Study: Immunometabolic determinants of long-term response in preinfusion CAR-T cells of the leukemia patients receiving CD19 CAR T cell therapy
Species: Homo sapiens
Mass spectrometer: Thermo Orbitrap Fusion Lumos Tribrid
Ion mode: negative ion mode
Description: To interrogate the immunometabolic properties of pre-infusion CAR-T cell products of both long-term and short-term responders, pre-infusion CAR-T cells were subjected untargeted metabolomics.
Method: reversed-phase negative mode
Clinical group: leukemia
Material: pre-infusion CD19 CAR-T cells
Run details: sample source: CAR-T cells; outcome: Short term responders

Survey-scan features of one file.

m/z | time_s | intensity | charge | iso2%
542.6330 | 58 | 5.2e5 | - | -
282.7785 | 58 | 5.1e5 | - | -
486.6704 | 58 | 5.0e5 | - | -
439.7216 | 58 | 4.7e5 | - | -
458.6518 | 58 | 4.7e5 | - | -
414.7367 | 58 | 4.6e5 | - | -
588.6603 | 58 | 4.6e5 | - | -
566.6261 | 58 | 4.5e5 | - | -
297.0475 | 58 | 4.5e5 | - | -
556.6377 | 58 | 4.4e5 | - | -
648.5693 | 58 | 3.8e5 | - | -
292.8281 | 59 | 1.9e6 | - | -
328.8049 | 59 | 1.4e6 | - | -
388.7608 | 59 | 1.4e6 | - | -
530.7020 | 59 | 6.1e5 | - | -
296.8220 | 59 | 4.9e5 | - | -
152.8843 | 59 | 2.3e6 | - | -
272.8433 | 59 | 2.0e6 | - | -
270.8462 | 59 | 1.9e6 | - | -
330.8021 | 59 | 1.9e6 | - | -
124.0078 | 59 | 1.3e6 | - | -
332.7992 | 59 | 9.1e5 | - | -
390.8055 | 59 | 8.8e5 | - | -
472.7430 | 59 | 6.7e5 | - | -
274.8402 | 59 | 6.6e5 | - | -
412.7874 | 59 | 6.5e5 | - | -
414.7847 | 59 | 6.0e5 | - | -
470.7459 | 59 | 4.8e5 | - | -
448.7644 | 59 | 3.9e5 | - | -
212.8873 | 60 | 2.7e6 | - | -
214.8845 | 60 | 1.8e6 | - | -
332.8468 | 60 | 1.3e6 | - | -
334.8439 | 60 | 7.8e5 | - | -
392.8027 | 60 | 7.8e5 | - | -
450.7614 | 60 | 4.7e5 | - | -
474.7877 | 60 | 4.4e5 | - | -
160.8428 | 60 | 4.6e6 | - | -
162.8398 | 60 | 4.6e6 | - | -
201.8080 | 60 | 3.1e6 | - | -
256.8774 | 60 | 5.4e5 | - | -
215.0334 | 60 | 5.1e5 | - | -
452.8063 | 60 | 4.0e5 | - | -
154.9289 | 61 | 1.1e7 | - | -
201.8047 | 61 | 7.4e6 | - | -
216.9291 | 61 | 4.6e6 | - | -
132.9469 | 61 | 3.9e6 | - | -
156.9259 | 61 | 3.7e6 | - | -
146.0466 | 61 | 3.4e6 | 1 | -
198.9194 | 61 | 2.1e6 | - | -
274.8880 | 61 | 2.0e6 | - | -
164.8369 | 61 | 1.4e6 | - | -
134.9439 | 61 | 1.4e6 | - | -
394.8472 | 61 | 1.1e6 | - | -
136.9181 | 61 | 9.5e5 | - | -
276.8850 | 61 | 6.7e5 | - | -
200.8073 | 61 | 5.3e5 | - | -
128.0359 | 61 | 4.8e5 | - | -
415.0642 | 61 | 5.0e6 | 1 | 33
217.0491 | 61 | 4.1e6 | 1 | 28
336.8887 | 61 | 2.2e6 | - | -
597.0240 | 61 | 1.8e6 | - | -
535.0234 | 61 | 1.6e6 | 1 | 31
314.9067 | 61 | 1.3e6 | - | -
473.0229 | 61 | 1.1e6 | 1 | 62
456.8481 | 61 | 8.1e5 | - | -
434.8660 | 61 | 5.8e5 | - | -
318.8779 | 61 | 5.1e5 | - | -
716.9834 | 61 | 5.1e5 | - | -
266.0057 | 61 | 4.8e5 | - | -
181.0726 | 61 | 4.6e5 | - | -
592.9825 | 61 | 4.4e5 | 1 | 75
357.1053 | 63 | 4.9e7 | 1 | 3
194.9480 | 63 | 4.0e6 | - | -
455.0827 | 63 | 3.2e6 | 1 | 4
132.9469 | 63 | 3.0e6 | - | -
257.8123 | 63 | 1.1e6 | - | -
259.8091 | 63 | 1.1e6 | - | -
737.2003 | 63 | 8.3e5 | 1 | -
195.0525 | 63 | 5.9e5 | - | -
715.2182 | 63 | 4.7e5 | 1 | 10
134.8953 | 64 | 1.6e7 | - | -
477.0645 | 64 | 6.7e6 | 1 | -
136.8924 | 64 | 5.6e6 | - | -
153.8694 | 64 | 5.0e6 | - | -
155.8664 | 64 | 3.5e6 | - | -
176.9367 | 64 | 2.9e6 | - | -
135.8954 | 64 | 1.8e6 | 1 | -
221.8353 | 64 | 1.0e6 | - | -
445.0551 | 64 | 8.9e5 | 1 | -
209.8090 | 64 | 8.8e5 | - | -
132.9008 | 64 | 7.7e5 | - | -
223.8324 | 64 | 6.7e5 | - | -
207.8116 | 64 | 6.1e5 | - | -
229.0128 | 64 | 5.4e5 | - | -
575.0418 | 64 | 5.3e5 | 1 | -
445.9940 | 64 | 5.1e5 | 1 | 29
211.8061 | 64 | 4.2e5 | - | -
197.8095 | 64 | 5.3e7 | 1 | 49
195.8125 | 64 | 4.2e7 | 1 | 1
174.8404 | 64 | 2.6e6 | - | -
